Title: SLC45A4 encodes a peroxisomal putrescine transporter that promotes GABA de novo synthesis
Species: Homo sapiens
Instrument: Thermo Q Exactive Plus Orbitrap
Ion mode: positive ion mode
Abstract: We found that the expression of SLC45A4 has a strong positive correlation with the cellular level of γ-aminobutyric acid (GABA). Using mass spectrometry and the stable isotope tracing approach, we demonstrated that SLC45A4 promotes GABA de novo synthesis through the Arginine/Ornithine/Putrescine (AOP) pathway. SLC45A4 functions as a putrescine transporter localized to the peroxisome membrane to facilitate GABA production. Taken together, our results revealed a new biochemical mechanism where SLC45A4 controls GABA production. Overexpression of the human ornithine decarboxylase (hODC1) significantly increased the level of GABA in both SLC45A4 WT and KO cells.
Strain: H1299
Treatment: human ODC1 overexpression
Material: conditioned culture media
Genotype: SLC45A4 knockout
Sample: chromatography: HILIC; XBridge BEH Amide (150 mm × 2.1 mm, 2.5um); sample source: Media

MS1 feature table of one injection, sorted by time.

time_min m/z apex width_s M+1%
16.98 73.029 7.0e4 409 -
16.99 75.101 4.4e4 4 -
16.99 89.060 2.5e5 621 -
16.99 186.996 6.5e4 59 -
16.99 141.102 4.5e4 3 -
17.00 193.107 1.2e5 376 -
17.00 114.067 7.1e4 187 -
17.00 400.254 5.1e4 5 -
17.00 237.164 4.7e4 3 -
17.00 252.189 4.5e4 6 -
17.00 183.975 4.5e4 4 -
17.00 392.265 4.6e4 4 -
17.00 87.067 4.4e4 6 -
17.02 125.033 8.8e4 108 -
17.02 211.096 6.9e4 10 -
17.02 216.160 4.7e4 45 -
17.02 120.102 4.5e4 9 -
17.02 184.097 4.4e4 8 -
17.03 197.090 7.6e4 96 -
17.04 211.133 5.1e4 29 -
17.04 231.084 5.0e4 49 -
17.04 98.072 4.6e4 8 -
17.04 206.067 4.6e4 8 -
17.04 84.045 4.4e4 3 -
17.05 240.885 5.2e4 11 -
17.05 473.302 4.7e4 11 -
17.05 186.149 4.5e4 6 -
17.06 211.096 6.3e4 10 -
17.06 203.934 4.9e4 10 -
17.06 184.889 6.8e4 91 -
17.06 249.073 5.1e4 9 -
17.06 222.149 4.9e4 27 -
17.06 448.276 4.8e4 7 -
17.06 240.108 4.5e4 24 -
17.07 284.186 4.6e4 6 -
17.07 142.939 4.4e4 2 -
17.08 213.153 6.9e4 373 -
17.08 112.040 5.0e4 23 -
17.08 139.076 4.4e4 9 -
17.10 95.086 5.3e4 18 -
17.10 198.186 4.4e4 14 -
17.12 147.169 8.0e4 60 -
17.12 415.780 4.9e4 15 -
17.12 143.082 4.4e4 23 -
17.12 154.086 4.9e4 33 -
17.12 202.108 4.4e4 14 -
17.13 99.081 4.6e4 8 -
17.14 152.203 2.0e5 59 -
17.14 208.935 1.1e5 156 -
17.15 351.178 4.5e4 30 -
17.16 219.110 6.7e4 63 -
17.16 564.360 6.6e4 301 -
17.16 503.331 5.9e4 34 -
17.16 151.197 5.5e4 52 -
17.16 327.201 5.1e4 45 -
17.16 236.150 4.8e4 12 -
17.16 139.087 4.7e4 15 -
17.16 407.263 4.6e4 8 -
17.16 160.062 4.5e4 4 -
17.17 259.115 5.4e4 120 -
17.18 724.469 5.4e4 94 -
17.18 296.171 4.4e4 1 -
17.19 200.989 5.5e4 68 -
17.21 197.122 7.4e4 367 -
17.23 473.302 5.8e4 7 -
17.25 191.103 4.9e4 13 -
17.25 105.043 4.4e4 2 -
17.25 206.078 4.4e4 29 -
17.26 415.278 1.2e5 165 44
17.26 372.260 7.3e4 237 -
17.26 95.086 4.6e4 4 -
17.26 504.303 4.4e4 3 -
17.26 211.096 6.7e4 6 -
17.26 201.074 5.7e4 104 -
17.26 203.934 4.8e4 7 -
17.26 134.118 4.7e4 35 -
17.27 328.233 4.4e4 4 -
17.29 211.096 5.5e4 4 -
17.30 606.370 5.0e4 43 -
17.30 184.097 4.5e4 5 -
17.31 120.102 5.0e4 35 -
17.31 206.129 4.7e4 5 -
17.31 227.089 4.5e4 6 -
17.33 150.179 5.9e4 53 -
17.33 159.113 5.4e4 87 -
17.33 244.264 5.0e4 21 -
17.33 99.081 4.9e4 8 -
17.33 150.092 4.9e4 8 -
17.33 368.255 4.8e4 8 -
17.33 180.087 4.5e4 14 -
17.34 520.334 9.4e4 371 -
17.34 429.275 5.5e4 43 -
17.34 376.212 5.3e4 16 -
17.34 448.276 5.1e4 12 -
17.34 199.999 5.1e4 22 -
17.35 211.096 5.8e4 5 -
17.35 473.302 4.7e4 3 -
17.35 109.102 4.5e4 7 -
17.35 84.056 4.4e4 8 -
17.35 152.100 2.0e5 603 -
17.36 237.164 5.1e4 25 -
17.36 407.263 5.0e4 8 -
17.36 261.131 4.5e4 20 -
17.36 147.113 4.8e4 29 -
17.36 138.030 4.5e4 23 -
17.37 166.052 5.3e4 43 -
17.37 230.917 4.8e4 63 -
17.37 328.233 4.4e4 6 -
17.38 247.004 8.8e4 67 -
17.39 211.096 6.4e4 6 -
17.39 191.103 4.7e4 16 -
17.40 459.304 1.0e5 163 -
17.41 503.331 5.6e4 33 -
17.41 75.101 4.5e4 17 -
17.41 142.939 5.2e4 24 -
17.41 132.066 4.7e4 10 -
17.42 107.967 4.7e4 25 -
17.42 249.073 4.6e4 19 -
17.42 335.182 4.4e4 10 -
17.42 437.291 1.3e5 152 -
17.43 150.092 4.5e4 4 -
17.48 265.177 4.8e4 10 -
17.48 395.240 4.5e4 34 -
17.48 459.806 4.8e4 8 -
17.49 116.090 9.3e4 72 -
17.49 281.159 4.4e4 15 -
17.50 448.276 4.8e4 16 -
17.50 98.072 4.7e4 11 -
17.50 180.087 4.5e4 15 -
17.51 437.793 5.5e4 38 -
17.52 272.171 2.3e5 327 -
17.52 280.955 4.9e4 43 -
17.52 276.196 4.7e4 12 -
17.52 473.302 4.4e4 6 -
17.52 316.197 2.2e5 182 -
17.52 195.114 8.2e4 14 -
17.53 144.928 9.1e4 68 -
17.54 451.289 6.5e4 37 -
17.57 473.302 4.7e4 4 -
17.58 222.006 6.0e4 61 -
17.58 255.120 5.6e4 52 -
17.58 95.086 4.6e4 17 -
17.58 206.028 6.4e4 107 -
17.59 211.096 5.9e4 15 -
17.61 446.260 4.6e4 31 -
17.61 158.081 4.4e4 15 -
17.62 131.082 5.0e4 74 -
17.63 134.118 5.4e4 20 -
17.63 75.101 4.6e4 15 -
17.64 139.087 4.4e4 14 -
17.65 237.164 4.4e4 14 -
17.66 227.139 1.5e5 246 -
17.66 326.218 7.9e4 216 -
17.66 393.767 4.5e4 2 -
17.66 138.030 4.5e4 7 -
17.67 267.144 5.1e4 9 -
17.68 119.082 6.6e4 76 -
17.68 187.144 4.9e4 34 -
17.69 636.417 9.8e4 242 -
17.69 186.149 4.4e4 23 -
17.69 481.317 7.5e4 159 -
17.70 433.284 5.5e4 62 -
17.72 191.103 4.4e4 7 -
17.73 127.087 1.3e5 137 -
17.73 173.129 4.5e4 26 -
17.74 432.281 2.5e5 363 -
17.74 282.191 9.2e4 334 -
17.74 226.165 4.6e4 70 -
17.74 395.240 4.4e4 14 -
17.74 246.170 4.4e4 26 -
17.75 240.152 9.6e4 391 -
17.75 371.252 7.7e4 151 -
17.75 211.097 7.2e4 8 -
17.75 194.139 4.7e4 18 -
17.78 238.165 7.3e4 364 -
17.78 227.212 6.0e4 147 -
17.79 154.086 4.4e4 13 -
17.79 286.249 5.3e4 15 -
17.79 327.202 5.0e4 17 -
17.79 222.170 4.8e4 8 -
17.79 351.178 4.4e4 11 -
17.79 218.139 4.4e4 5 -
17.80 189.074 2.3e5 145 -
17.80 311.206 1.7e5 461 -
17.80 304.285 1.5e5 26 -
17.80 504.338 1.3e5 223 -
17.80 416.286 1.2e5 171 -
17.80 548.365 1.2e5 320 -
17.80 355.233 8.7e4 207 -
17.80 272.259 5.5e4 152 -
17.80 373.176 5.3e4 16 -
17.80 438.379 5.2e4 20 -
17.80 228.160 4.7e4 11 -
17.80 141.091 4.6e4 3 -
17.80 344.207 5.0e4 25 -
17.81 95.086 5.1e4 25 -
17.82 256.155 8.6e4 151 -
17.82 180.160 5.2e4 79 -
17.82 503.330 5.0e4 4 -
17.82 163.133 2.0e5 220 -
